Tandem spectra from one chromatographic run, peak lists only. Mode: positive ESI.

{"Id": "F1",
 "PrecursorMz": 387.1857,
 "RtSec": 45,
 "ms2": [[110.073, 203], [127.088, 175], [138.063, 179], [145.058, 183], [162.076, 179], [164.046, 207], [186.088, 227], [213.154, 147], [215.138, 999], [216.126, 163], [224.109, 203], [240.089, 179], [252.096, 330], [285.164, 179], [341.173, 171], [369.195, 155], [385.168, 175], [387.189, 179]]}

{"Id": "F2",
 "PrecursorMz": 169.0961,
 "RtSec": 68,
 "ms2": [[84.959, 534], [95.085, 413], [123.088, 345], [151.086, 862], [152.036, 534], [152.090, 999]]}

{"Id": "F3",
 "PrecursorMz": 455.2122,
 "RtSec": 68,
 "ms2": [[96.042, 87], [116.069, 443], [142.083, 93], [149.067, 104], [156.071, 177], [163.108, 96], [189.081, 107], [195.076, 999], [196.078, 174], [213.087, 182], [223.070, 819], [225.090, 110], [283.130, 127], [293.075, 96], [294.142, 339], [322.141, 570], [342.142, 93], [437.230, 127]]}

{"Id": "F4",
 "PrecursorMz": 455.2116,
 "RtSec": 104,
 "ms2": [[115.058, 94], [116.067, 241], [138.052, 134], [149.071, 94], [195.076, 611], [215.145, 117], [217.088, 94], [221.093, 94], [223.071, 999], [224.081, 104], [244.096, 97], [294.146, 441], [322.136, 515], [323.140, 130], [341.158, 147], [350.089, 97], [369.652, 107], [437.206, 127]]}

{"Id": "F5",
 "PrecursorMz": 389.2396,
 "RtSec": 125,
 "ms2": [[86.097, 205], [131.080, 336], [132.100, 346], [157.133, 120], [159.078, 115], [159.114, 80], [169.097, 264], [185.130, 104], [187.105, 444], [188.108, 74], [203.139, 999], [204.143, 75], [240.132, 456], [258.141, 137], [290.172, 292], [343.154, 72], [371.136, 77], [389.240, 167]]}

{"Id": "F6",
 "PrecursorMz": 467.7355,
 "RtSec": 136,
 "ms2": [[86.058, 360], [110.071, 979], [127.087, 819], [128.072, 326], [129.103, 380], [133.063, 460], [143.081, 500], [155.080, 573], [156.078, 413], [171.078, 460], [244.131, 999], [268.124, 566], [285.125, 360], [301.165, 346], [316.665, 346], [326.131, 420], [345.164, 593], [424.214, 486]]}

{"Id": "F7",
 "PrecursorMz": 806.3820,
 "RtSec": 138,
 "ms2": [[127.083, 403], [155.083, 461], [171.075, 697], [185.090, 346], [211.107, 399], [213.103, 331], [226.116, 557], [268.128, 999], [325.147, 437], [335.174, 394], [365.186, 322], [383.195, 509], [396.181, 581], [414.198, 946], [438.197, 355], [495.263, 380], [535.249, 504], [681.319, 821]]}

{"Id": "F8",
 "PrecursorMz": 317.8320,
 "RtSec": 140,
 "ms2": [[84.079, 546], [86.096, 812], [88.038, 395], [116.069, 518], [136.078, 927], [147.076, 395], [156.052, 367], [159.096, 496], [170.060, 496], [211.083, 359], [215.143, 359], [219.141, 697], [223.106, 999], [224.104, 381], [271.106, 431], [298.176, 697], [299.100, 826], [316.156, 352]]}

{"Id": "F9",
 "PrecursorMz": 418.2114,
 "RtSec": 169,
 "ms2": [[120.078, 82], [130.066, 76], [144.080, 64], [194.098, 65], [206.086, 60], [218.090, 65], [219.093, 201], [220.097, 142], [225.102, 93], [231.108, 59], [233.107, 111], [234.112, 134], [235.120, 130], [249.139, 168], [294.137, 999], [295.141, 229], [416.307, 90], [418.211, 327]]}

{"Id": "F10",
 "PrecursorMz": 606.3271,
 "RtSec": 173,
 "ms2": [[149.070, 45], [166.086, 210], [167.091, 38], [168.101, 94], [180.100, 41], [224.123, 42], [225.125, 91], [297.126, 45], [298.150, 43], [340.170, 55], [357.169, 84], [358.177, 999], [359.179, 431], [464.213, 72], [481.241, 70], [482.251, 66], [587.282, 40], [606.326, 793]]}

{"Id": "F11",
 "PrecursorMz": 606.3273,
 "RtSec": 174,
 "ms2": [[166.085, 151], [168.102, 75], [225.127, 60], [226.133, 40], [280.142, 45], [298.154, 57], [331.168, 35], [344.171, 38], [357.167, 81], [358.175, 942], [359.178, 280], [360.187, 44], [463.208, 44], [464.213, 100], [465.223, 37], [481.243, 58], [587.286, 90], [606.328, 999]]}

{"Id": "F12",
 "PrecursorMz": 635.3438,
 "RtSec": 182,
 "ms2": [[197.106, 125], [226.107, 134], [269.126, 131], [270.133, 171], [299.138, 340], [333.184, 134], [346.191, 417], [348.206, 158], [358.151, 367], [387.188, 999], [388.192, 285], [464.218, 372], [465.223, 198], [466.227, 127], [511.264, 109], [589.300, 880], [590.299, 240], [635.341, 104]]}

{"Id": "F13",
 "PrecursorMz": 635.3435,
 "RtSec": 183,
 "ms2": [[197.108, 119], [211.122, 115], [269.122, 124], [271.141, 178], [299.140, 346], [333.186, 239], [346.191, 474], [348.200, 126], [357.141, 132], [358.152, 504], [359.155, 117], [387.190, 999], [464.218, 248], [465.219, 147], [466.234, 151], [511.267, 262], [589.302, 686], [590.308, 198]]}

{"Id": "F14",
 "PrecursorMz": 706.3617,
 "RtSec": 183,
 "ms2": [[164.070, 80], [235.123, 59], [247.124, 44], [295.146, 104], [299.137, 97], [301.157, 113], [311.143, 45], [326.162, 117], [338.160, 42], [340.179, 79], [343.165, 72], [344.166, 41], [384.171, 45], [398.185, 118], [458.208, 999], [459.214, 348], [460.221, 51], [706.361, 560]]}

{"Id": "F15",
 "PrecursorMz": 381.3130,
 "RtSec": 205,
 "ms2": [[129.073, 53], [133.101, 53], [135.079, 64], [137.094, 56], [143.086, 44], [149.100, 44], [161.099, 65], [163.075, 79], [167.089, 49], [182.127, 52], [247.214, 53], [275.199, 64], [292.220, 141], [346.274, 53], [361.229, 61], [363.301, 999], [364.303, 310], [381.313, 324]]}

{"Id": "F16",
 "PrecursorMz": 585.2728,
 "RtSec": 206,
 "ms2": [[182.083, 63], [183.092, 85], [197.104, 76], [209.107, 78], [210.112, 68], [225.101, 70], [227.117, 79], [239.116, 74], [240.124, 113], [253.135, 67], [256.121, 98], [297.123, 487], [298.128, 87], [299.138, 999], [300.140, 215], [301.149, 118], [583.257, 261], [585.269, 744]]}

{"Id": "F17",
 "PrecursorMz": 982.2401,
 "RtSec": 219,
 "ms2": [[147.116, 128], [237.107, 75], [299.132, 72], [301.118, 74], [339.272, 107], [357.277, 999], [358.284, 140], [359.292, 80], [375.298, 77], [471.128, 149], [472.134, 295], [531.146, 287], [532.154, 103], [532.337, 82], [586.273, 80], [587.293, 90], [590.165, 611], [591.168, 170]]}

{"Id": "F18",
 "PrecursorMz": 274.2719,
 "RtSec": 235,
 "ms2": [[81.071, 36], [95.083, 43], [119.087, 31], [137.047, 52], [161.089, 39], [168.106, 39], [169.103, 34], [187.032, 43], [210.143, 38], [218.132, 36], [223.865, 39], [233.114, 40], [238.254, 150], [249.162, 39], [256.143, 36], [256.262, 999], [257.263, 92], [274.272, 747]]}

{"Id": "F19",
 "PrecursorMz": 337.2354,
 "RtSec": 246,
 "ms2": [[81.066, 44], [115.074, 100], [125.096, 51], [139.097, 55], [152.063, 62], [165.098, 64], [185.139, 58], [193.030, 36], [229.062, 80], [257.189, 44], [277.119, 49], [279.833, 31], [305.145, 36], [312.028, 24], [335.217, 140], [337.234, 999]]}

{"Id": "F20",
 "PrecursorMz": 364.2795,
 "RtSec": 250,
 "ms2": [[85.063, 67], [144.095, 88], [149.055, 74], [171.109, 67], [186.077, 81], [186.137, 71], [192.100, 135], [200.137, 71], [235.012, 57], [242.940, 108], [253.071, 54], [292.236, 98], [303.224, 67], [334.234, 95], [362.273, 88], [362.730, 47], [364.281, 999]]}

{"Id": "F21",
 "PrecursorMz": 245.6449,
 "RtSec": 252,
 "ms2": [[109.066, 154], [119.086, 222], [121.064, 145], [124.088, 198], [131.081, 135], [145.103, 150], [150.138, 179], [153.159, 174], [155.065, 145], [181.026, 140], [184.090, 145], [191.086, 145], [198.108, 179], [204.016, 217], [225.135, 420], [225.859, 179], [234.138, 999], [243.140, 241]]}

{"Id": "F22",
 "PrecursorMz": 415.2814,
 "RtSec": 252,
 "ms2": [[91.052, 164], [93.074, 93], [95.085, 149], [109.100, 152], [133.102, 109], [149.097, 102], [157.093, 93], [190.162, 115], [201.164, 136], [257.222, 174], [281.231, 112], [282.237, 99], [342.249, 93], [357.281, 543], [358.284, 338], [395.300, 264], [398.296, 102], [415.286, 999]]}

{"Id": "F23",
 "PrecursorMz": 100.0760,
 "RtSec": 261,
 "ms2": [[88.006, 92], [89.000, 114], [97.007, 80], [97.029, 114], [97.990, 71], [98.005, 89], [100.076, 999]]}

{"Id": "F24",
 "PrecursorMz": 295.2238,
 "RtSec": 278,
 "ms2": [[95.086, 274], [99.081, 185], [109.095, 99], [125.092, 103], [135.120, 185], [141.099, 95], [143.096, 103], [171.140, 166], [181.156, 149], [185.156, 112], [219.216, 203], [231.084, 112], [237.224, 230], [244.139, 135], [255.232, 225], [261.220, 103], [283.966, 144], [295.224, 999]]}

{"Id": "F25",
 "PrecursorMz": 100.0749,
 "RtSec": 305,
 "ms2": [[92.947, 78], [97.009, 144], [97.126, 61], [98.006, 76], [100.074, 999]]}

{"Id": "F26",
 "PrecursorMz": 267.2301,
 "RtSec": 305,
 "ms2": [[97.029, 81], [107.085, 126], [111.120, 70], [121.096, 67], [127.985, 109], [128.075, 116], [139.109, 70], [140.000, 60], [147.108, 112], [153.126, 74], [195.082, 137], [233.099, 84], [235.065, 56], [239.196, 112], [265.229, 133], [267.232, 999]]}

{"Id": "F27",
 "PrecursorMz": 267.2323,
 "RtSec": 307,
 "ms2": [[95.085, 60], [97.028, 70], [141.086, 133], [155.107, 53], [158.071, 116], [175.030, 80], [201.004, 93], [222.073, 46], [223.183, 93], [237.164, 40], [246.125, 80], [267.233, 999]]}

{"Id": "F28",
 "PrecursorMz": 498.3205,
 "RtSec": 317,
 "ms2": [[78.032, 23], [124.039, 999], [125.043, 61], [155.010, 28], [357.275, 31], [480.313, 46], [498.322, 353]]}

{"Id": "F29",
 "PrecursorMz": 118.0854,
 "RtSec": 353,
 "ms2": [[93.945, 93], [94.940, 54], [95.513, 90], [118.085, 999]]}

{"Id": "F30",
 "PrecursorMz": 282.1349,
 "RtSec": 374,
 "ms2": [[143.071, 103], [166.058, 176], [186.077, 137], [186.157, 98], [199.084, 198], [206.072, 85], [207.091, 171], [209.110, 190], [214.097, 244], [215.106, 398], [222.118, 493], [223.121, 186], [231.119, 286], [241.121, 242], [242.126, 132], [243.123, 95], [252.126, 999], [282.138, 352]]}

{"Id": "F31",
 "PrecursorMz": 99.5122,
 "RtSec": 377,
 "ms2": [[82.065, 279], [87.003, 365], [97.010, 999]]}

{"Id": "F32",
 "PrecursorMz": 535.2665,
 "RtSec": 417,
 "ms2": [[311.223, 72], [321.121, 82], [389.172, 97], [403.193, 75], [404.196, 120], [405.175, 147], [405.202, 142], [419.222, 72], [420.218, 90], [433.193, 181], [433.234, 191], [447.215, 283], [463.290, 87], [506.236, 77], [507.272, 258], [533.263, 90], [533.333, 90], [535.271, 999]]}

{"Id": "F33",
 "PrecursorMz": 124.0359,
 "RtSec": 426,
 "ms2": [[123.092, 100], [123.121, 45], [124.038, 321], [124.084, 999]]}

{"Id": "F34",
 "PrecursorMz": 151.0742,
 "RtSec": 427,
 "ms2": [[91.040, 57], [95.085, 37], [120.965, 113], [123.079, 150], [151.074, 999]]}

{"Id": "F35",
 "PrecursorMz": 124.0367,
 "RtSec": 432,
 "ms2": [[115.962, 246], [124.039, 999]]}

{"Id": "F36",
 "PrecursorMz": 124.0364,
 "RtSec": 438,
 "ms2": [[123.084, 142], [123.976, 51], [124.036, 209], [124.085, 999]]}

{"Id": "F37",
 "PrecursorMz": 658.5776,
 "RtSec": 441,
 "ms2": [[81.068, 81], [91.053, 73], [121.104, 59], [133.099, 67], [149.119, 71], [173.124, 57], [179.068, 47], [230.165, 44], [263.237, 60], [273.225, 47], [292.154, 49], [378.339, 76], [521.804, 55], [529.262, 43], [581.542, 63], [622.553, 54], [638.537, 52], [658.576, 999]]}

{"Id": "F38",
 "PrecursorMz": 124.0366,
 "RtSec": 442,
 "ms2": [[123.072, 50], [124.038, 186], [124.087, 999]]}

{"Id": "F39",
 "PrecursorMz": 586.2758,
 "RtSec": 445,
 "ms2": [[183.096, 29], [211.094, 40], [212.128, 26], [213.099, 32], [225.104, 28], [227.120, 27], [240.125, 25], [271.103, 24], [273.164, 24], [286.130, 133], [287.137, 32], [288.146, 48], [299.139, 999], [300.139, 147], [301.154, 293], [302.166, 50], [584.259, 127], [586.276, 98]]}

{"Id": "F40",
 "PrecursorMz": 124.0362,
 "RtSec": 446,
 "ms2": [[123.057, 87], [124.033, 222], [124.086, 999]]}

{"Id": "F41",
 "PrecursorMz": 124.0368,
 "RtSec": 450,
 "ms2": [[82.996, 252], [83.059, 177], [97.006, 439], [106.067, 224], [124.034, 999]]}

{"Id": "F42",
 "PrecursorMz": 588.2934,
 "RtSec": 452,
 "ms2": [[213.100, 44], [213.138, 33], [214.146, 34], [227.117, 33], [229.134, 63], [242.138, 29], [259.110, 27], [273.123, 72], [273.158, 81], [286.131, 51], [288.146, 283], [289.149, 53], [299.138, 220], [300.142, 48], [301.154, 999], [302.157, 155], [586.276, 120], [588.293, 230]]}

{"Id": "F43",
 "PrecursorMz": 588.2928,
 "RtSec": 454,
 "ms2": [[151.075, 27], [211.087, 24], [213.101, 31], [227.116, 31], [229.133, 42], [273.123, 68], [273.155, 43], [286.131, 50], [288.146, 345], [289.147, 54], [299.138, 273], [300.143, 56], [301.154, 999], [302.157, 165], [416.364, 88], [585.266, 34], [586.276, 145], [588.292, 268]]}

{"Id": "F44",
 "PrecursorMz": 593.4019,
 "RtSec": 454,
 "ms2": [[95.087, 51], [150.065, 61], [151.075, 865], [175.075, 70], [191.108, 80], [213.139, 50], [217.088, 87], [274.160, 44], [290.150, 61], [301.152, 440], [302.157, 532], [303.164, 105], [416.363, 999], [417.370, 319], [482.386, 94], [483.372, 51], [590.311, 58], [591.464, 47]]}

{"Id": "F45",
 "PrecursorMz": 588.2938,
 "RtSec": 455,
 "ms2": [[199.122, 46], [211.088, 39], [213.139, 36], [227.118, 42], [229.131, 57], [241.129, 39], [273.125, 46], [273.161, 89], [286.130, 54], [288.145, 302], [289.151, 70], [299.137, 269], [300.140, 58], [301.154, 999], [302.157, 185], [416.364, 104], [586.276, 145], [588.293, 228]]}

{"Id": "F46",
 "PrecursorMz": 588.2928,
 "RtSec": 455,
 "ms2": [[151.076, 48], [225.108, 44], [227.115, 52], [229.133, 30], [241.126, 33], [242.141, 43], [258.103, 27], [273.123, 66], [273.159, 69], [286.128, 36], [288.148, 213], [289.151, 31], [299.139, 200], [301.154, 999], [302.160, 121], [416.364, 73], [586.279, 86], [588.293, 186]]}

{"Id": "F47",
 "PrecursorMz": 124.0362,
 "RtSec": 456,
 "ms2": [[83.063, 638], [84.067, 999], [124.039, 583]]}

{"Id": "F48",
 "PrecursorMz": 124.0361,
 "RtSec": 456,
 "ms2": [[84.042, 135], [124.037, 999]]}

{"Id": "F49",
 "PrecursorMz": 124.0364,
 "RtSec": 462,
 "ms2": [[81.033, 179], [85.039, 292], [124.038, 999]]}

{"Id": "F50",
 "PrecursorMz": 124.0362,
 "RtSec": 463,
 "ms2": [[123.094, 56], [124.038, 232], [124.060, 39], [124.086, 999]]}

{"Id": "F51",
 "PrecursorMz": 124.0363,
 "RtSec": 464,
 "ms2": [[93.955, 272], [106.017, 623], [106.066, 182], [107.013, 337], [112.041, 260], [124.036, 999]]}

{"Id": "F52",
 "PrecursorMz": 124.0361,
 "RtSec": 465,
 "ms2": [[123.077, 56], [124.037, 137], [124.059, 34], [124.086, 999]]}

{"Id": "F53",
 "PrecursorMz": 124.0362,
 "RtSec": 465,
 "ms2": [[123.059, 60], [123.092, 60], [123.965, 68], [124.036, 270], [124.085, 999]]}

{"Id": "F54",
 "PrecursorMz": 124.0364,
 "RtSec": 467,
 "ms2": [[123.053, 64], [123.091, 79], [124.021, 55], [124.036, 184], [124.086, 999]]}

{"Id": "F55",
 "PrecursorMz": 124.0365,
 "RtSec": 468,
 "ms2": [[123.082, 52], [124.035, 356], [124.085, 999]]}

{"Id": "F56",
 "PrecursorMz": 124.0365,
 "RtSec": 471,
 "ms2": [[83.060, 285], [124.036, 999]]}

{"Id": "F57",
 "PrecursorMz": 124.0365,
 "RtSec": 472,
 "ms2": [[97.009, 217], [124.038, 999]]}

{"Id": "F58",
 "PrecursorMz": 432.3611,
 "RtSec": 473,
 "ms2": [[133.056, 67], [135.080, 173], [151.078, 156], [152.085, 131], [163.079, 67], [164.083, 279], [176.085, 101], [177.090, 145], [189.096, 134], [190.096, 72], [191.105, 999], [192.111, 103], [193.120, 68], [205.120, 84], [295.296, 168], [413.338, 78], [415.359, 142], [432.362, 333]]}

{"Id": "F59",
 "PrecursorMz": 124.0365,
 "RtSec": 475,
 "ms2": [[122.058, 999]]}

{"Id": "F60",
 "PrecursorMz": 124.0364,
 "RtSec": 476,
 "ms2": [[83.052, 999]]}

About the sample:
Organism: Homo sapiens
Instrument: maXis
Clinical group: healthy
Extract: methanol-water (1:1)
Method: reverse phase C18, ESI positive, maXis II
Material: feces
Project: twin study
Tags: fecal, NAFLD, twins
